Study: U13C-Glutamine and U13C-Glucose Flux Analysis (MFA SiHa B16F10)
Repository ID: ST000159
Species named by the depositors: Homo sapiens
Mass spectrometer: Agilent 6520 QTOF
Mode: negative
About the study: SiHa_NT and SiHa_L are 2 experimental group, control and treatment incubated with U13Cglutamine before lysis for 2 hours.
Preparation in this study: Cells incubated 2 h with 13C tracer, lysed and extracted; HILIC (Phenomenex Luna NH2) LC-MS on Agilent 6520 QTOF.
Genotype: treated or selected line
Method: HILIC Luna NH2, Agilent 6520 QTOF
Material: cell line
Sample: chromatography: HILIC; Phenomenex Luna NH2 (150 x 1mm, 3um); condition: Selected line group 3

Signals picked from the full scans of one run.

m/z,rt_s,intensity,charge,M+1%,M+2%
264.009,1599,1.5e3,-,-,-
168.963,1600,1.7e3,-,-,-
684.779,1600,1.1e3,-,-,-
554.817,1601,3.3e3,-,-,-
611.789,1601,1.4e3,-,-,-
598.811,1601,1.3e3,-,-,-
276.928,1601,1.2e3,-,-,-
198.955,1601,1.2e3,-,-,-
434.827,1601,1.2e3,-,-,-
715.761,1601,1.1e3,-,-,-
508.812,1603,2.1e3,-,-,-
551.797,1604,2.6e3,-,-,-
361.190,1604,1.2e3,-,-,-
285.097,1605,1.7e3,-,-,-
631.793,1605,1.5e3,-,-,-
332.886,1606,1.8e3,-,-,-
448.262,1606,1.1e3,-,-,-
295.891,1608,3.6e3,-,-,-
434.834,1608,1.3e3,-,-,-
334.855,1608,1.2e3,-,-,-
597.796,1608,1.1e3,-,-,-
628.745,1609,2.4e3,1,57,-
408.826,1609,1.6e3,-,-,-
317.896,1609,1.3e3,-,-,-
691.761,1609,1.1e3,-,-,-
215.915,1610,1.3e3,-,-,-
175.958,1611,1.9e3,-,-,-
631.785,1611,1.2e3,-,-,-
489.289,1611,1.1e3,-,-,-
404.984,1612,1.3e3,-,-,-
176.944,1612,1.3e3,-,-,-
574.310,1612,1.2e3,-,-,-
651.359,1612,1.1e3,-,-,-
268.155,1613,1.1e3,-,-,-
493.802,1614,1.3e3,3,71,-
390.965,1615,2.1e3,-,-,-
551.790,1615,1.9e3,-,-,-
418.248,1615,1.3e3,-,-,-
659.359,1616,1.2e3,-,-,-
564.333,1616,1.2e3,-,-,-
